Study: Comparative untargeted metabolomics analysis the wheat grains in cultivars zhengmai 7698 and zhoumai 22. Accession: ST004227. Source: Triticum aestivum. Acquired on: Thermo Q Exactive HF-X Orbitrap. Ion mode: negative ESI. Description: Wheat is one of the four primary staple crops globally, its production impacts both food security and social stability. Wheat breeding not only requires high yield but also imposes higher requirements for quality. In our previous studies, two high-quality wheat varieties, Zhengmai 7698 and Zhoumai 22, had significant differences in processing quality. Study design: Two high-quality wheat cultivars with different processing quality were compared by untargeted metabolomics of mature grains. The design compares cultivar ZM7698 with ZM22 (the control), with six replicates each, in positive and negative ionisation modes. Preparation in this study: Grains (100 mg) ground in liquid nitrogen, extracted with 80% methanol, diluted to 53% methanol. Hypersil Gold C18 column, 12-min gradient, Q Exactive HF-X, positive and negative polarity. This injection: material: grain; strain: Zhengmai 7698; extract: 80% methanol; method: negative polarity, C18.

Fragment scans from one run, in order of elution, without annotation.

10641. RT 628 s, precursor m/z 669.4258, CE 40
78.959; 17 | 80.995; 9 | 112.985; 17 | 152.873; 8 | 152.996; 14 | 167.168; 8
207.814; 8 | 255.233; 100 | 300.979; 77 | 301.021; 18 | 323.220; 40 | 391.228; 16
533.459; 11

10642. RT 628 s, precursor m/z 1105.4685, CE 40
301.005; 100 | 383.024; 28 | 650.097; 27 | 833.526; 48 | 1005.265; 28

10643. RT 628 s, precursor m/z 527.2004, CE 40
112.984; 100 | 180.972; 14 | 248.960; 6 | 255.206; 3 | 255.233; 63 | 300.970; 5
301.014; 4 | 323.181; 3 | 323.220; 63 | 391.213; 11 | 459.213; 9

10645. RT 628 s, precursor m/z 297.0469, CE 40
53.989; 7 | 92.927; 14 | 102.957; 8 | 132.981; 15 | 149.009; 54 | 160.977; 22
216.256; 66 | 228.992; 11 | 256.986; 15 | 264.985; 34 | 276.996; 21 | 281.022; 8
282.996; 7 | 297.048; 100

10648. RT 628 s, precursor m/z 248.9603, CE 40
112.985; 100 | 180.972; 4 | 214.767; 4

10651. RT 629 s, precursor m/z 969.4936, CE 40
104.117; 10 | 109.058; 9 | 214.945; 15 | 214.970; 100 | 300.980; 30 | 510.224; 10
558.638; 9 | 775.469; 9 | 833.523; 16

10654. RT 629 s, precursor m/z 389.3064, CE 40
58.961; 2 | 81.033; 23 | 96.959; 11 | 108.021; 2 | 110.976; 6 | 111.051; 2
123.044; 74 | 145.842; 2 | 253.823; 2 | 300.983; 10 | 302.985; 2 | 321.210; 26
361.317; 5 | 368.999; 2 | 389.307; 100

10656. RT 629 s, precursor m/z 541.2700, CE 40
78.959; 3 | 96.095; 3 | 205.162; 10 | 256.240; 3 | 297.076; 3 | 300.993; 20
457.258; 4 | 473.282; 100 | 481.318; 4

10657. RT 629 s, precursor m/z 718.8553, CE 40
78.958; 41 | 113.048; 27 | 118.058; 28 | 152.996; 48 | 255.236; 62 | 256.239; 52
257.053; 34 | 300.938; 29 | 300.995; 100 | 302.255; 31 | 612.335; 34

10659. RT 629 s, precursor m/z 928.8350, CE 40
65.216; 8 | 213.478; 100 | 213.504; 32 | 225.542; 7 | 300.980; 33 | 405.764; 7
529.573; 7

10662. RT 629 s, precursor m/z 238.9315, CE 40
74.990; 6 | 91.021; 7 | 102.956; 44 | 112.985; 2 | 149.010; 3 | 222.993; 2
223.028; 100

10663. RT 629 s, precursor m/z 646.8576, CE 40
149.890; 12 | 205.091; 11 | 300.988; 100 | 401.333; 12 | 591.335; 14 | 602.522; 12

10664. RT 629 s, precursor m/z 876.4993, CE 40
86.884; 22 | 105.012; 22 | 145.881; 21 | 254.102; 25 | 259.788; 29 | 300.972; 100
301.015; 67 | 710.469; 42

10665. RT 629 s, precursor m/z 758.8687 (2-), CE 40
112.883; 10 | 152.995; 10 | 171.101; 18 | 184.757; 10 | 241.012; 14 | 255.232; 12
300.987; 100 | 397.600; 12 | 461.346; 10 | 711.201; 35 | 726.404; 14

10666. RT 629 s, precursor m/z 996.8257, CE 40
300.966; 48 | 301.008; 100 | 324.156; 22 | 500.989; 22 | 710.648; 32 | 894.452; 23
966.705; 24

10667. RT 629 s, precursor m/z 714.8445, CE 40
78.958; 31 | 108.924; 2 | 152.995; 35 | 255.233; 100 | 256.239; 5 | 301.002; 21
361.912; 3 | 513.026; 3 | 710.794; 5 | 710.927; 5

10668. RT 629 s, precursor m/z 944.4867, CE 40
76.953; 21 | 88.995; 21 | 112.045; 25 | 144.103; 23 | 300.996; 100 | 301.060; 19
389.419; 23 | 398.192; 25 | 462.540; 21 | 543.289; 23 | 710.856; 20

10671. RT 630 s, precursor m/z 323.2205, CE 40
213.970; 8 | 255.233; 100 | 323.220; 63

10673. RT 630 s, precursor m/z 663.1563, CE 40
112.986; 53 | 156.909; 13 | 179.865; 13 | 214.753; 14 | 217.234; 14 | 255.235; 36
290.832; 18 | 300.981; 100 | 301.023; 28 | 323.223; 21 | 387.424; 15

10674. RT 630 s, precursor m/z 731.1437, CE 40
52.936; 10 | 78.958; 11 | 112.986; 32 | 248.963; 16 | 255.235; 25 | 300.991; 100
318.770; 13 | 481.851; 10 | 711.285; 23 | 711.405; 14

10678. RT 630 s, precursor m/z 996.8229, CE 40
159.985; 19 | 194.546; 20 | 231.599; 17 | 300.991; 100 | 551.540; 19

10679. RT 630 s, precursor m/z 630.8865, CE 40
91.997; 25 | 127.884; 25 | 149.153; 29 | 223.821; 24 | 300.992; 100 | 301.054; 29

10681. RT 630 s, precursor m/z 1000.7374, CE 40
78.958; 15 | 152.996; 4 | 279.200; 3 | 279.233; 100 | 300.991; 21 | 710.435; 6
1000.738; 57

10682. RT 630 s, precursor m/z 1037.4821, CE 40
255.235; 41 | 297.326; 27 | 301.010; 63 | 833.532; 100 | 906.235; 27

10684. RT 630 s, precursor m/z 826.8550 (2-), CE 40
124.494; 3 | 152.995; 3 | 189.535; 3 | 277.215; 6 | 279.197; 3 | 279.233; 100
281.247; 7 | 300.972; 14 | 301.016; 8 | 338.077; 3 | 398.927; 3 | 709.581; 8
710.572; 3 | 766.538; 83

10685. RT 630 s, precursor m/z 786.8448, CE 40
127.097; 14 | 159.186; 13 | 215.870; 100 | 215.896; 41 | 279.235; 14 | 300.997; 45
306.268; 15 | 340.189; 14 | 524.315; 13

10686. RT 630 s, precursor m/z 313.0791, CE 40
74.990; 22 | 91.021; 100 | 93.001; 9 | 159.142; 4 | 169.177; 4 | 171.214; 4
176.962; 5 | 252.991; 5 | 267.274; 6 | 273.000; 5 | 297.050; 9 | 300.965; 14
301.008; 28

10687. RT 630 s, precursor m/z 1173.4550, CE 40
300.980; 100 | 561.844; 19 | 710.329; 34 | 765.435; 18

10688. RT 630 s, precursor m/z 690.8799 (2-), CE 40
131.730; 25 | 171.885; 22 | 271.228; 28 | 300.514; 26 | 300.968; 58 | 301.010; 100
347.421; 28 | 502.714; 21 | 709.971; 44

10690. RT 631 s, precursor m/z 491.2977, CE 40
65.060; 12 | 103.081; 14 | 112.986; 44 | 152.997; 20 | 213.829; 26 | 213.865; 100
213.905; 22 | 213.938; 14 | 300.989; 36 | 355.327; 44 | 423.257; 17 | 423.315; 44

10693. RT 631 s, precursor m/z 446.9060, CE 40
118.966; 2 | 146.960; 41 | 174.955; 100 | 225.010; 3 | 242.943; 44 | 310.935; 5

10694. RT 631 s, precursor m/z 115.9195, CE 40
83.952; 8 | 94.041; 7 | 99.925; 20 | 115.920; 100

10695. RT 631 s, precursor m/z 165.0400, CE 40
74.990; 6 | 91.021; 3 | 93.000; 2 | 136.931; 2 | 149.009; 100 | 165.040; 30

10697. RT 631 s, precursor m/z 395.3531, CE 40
102.948; 13 | 106.909; 2 | 146.938; 19 | 159.151; 3 | 190.928; 19 | 235.027; 2
255.234; 5 | 258.917; 3 | 300.974; 7 | 327.292; 3 | 349.347; 35 | 395.354; 100

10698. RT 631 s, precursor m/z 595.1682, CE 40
78.959; 16 | 112.985; 100 | 174.125; 6 | 180.974; 14 | 214.098; 60 | 214.124; 38
248.964; 14 | 255.233; 48 | 300.991; 30 | 323.222; 38 | 391.215; 12 | 459.209; 10

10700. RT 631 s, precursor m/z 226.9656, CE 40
70.998; 4 | 86.993; 9 | 92.995; 4 | 102.988; 12 | 114.987; 19 | 130.983; 78
140.996; 5 | 142.993; 11 | 158.978; 100 | 162.999; 9 | 166.995; 4 | 170.125; 4
178.994; 9 | 181.073; 5 | 187.001; 5 | 206.989; 7 | 207.009; 5 | 210.974; 3

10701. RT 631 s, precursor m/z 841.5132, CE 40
80.965; 82 | 159.053; 33 | 300.974; 100 | 301.030; 41

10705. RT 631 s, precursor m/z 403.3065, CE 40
91.027; 13 | 100.933; 14 | 112.986; 14 | 115.921; 37 | 130.945; 55 | 141.007; 13
198.935; 18 | 213.886; 15 | 261.313; 16 | 300.992; 100 | 380.698; 13

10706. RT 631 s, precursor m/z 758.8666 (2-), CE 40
115.772; 5 | 171.654; 7 | 213.849; 100 | 300.978; 23 | 723.642; 7 | 1028.813; 7

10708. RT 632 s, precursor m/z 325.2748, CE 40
59.967; 3 | 78.958; 5 | 100.906; 3 | 136.933; 4 | 180.922; 5 | 183.013; 11
264.993; 4 | 267.929; 3 | 279.269; 17 | 281.289; 8 | 300.988; 18 | 304.985; 5
306.954; 5 | 325.279; 100
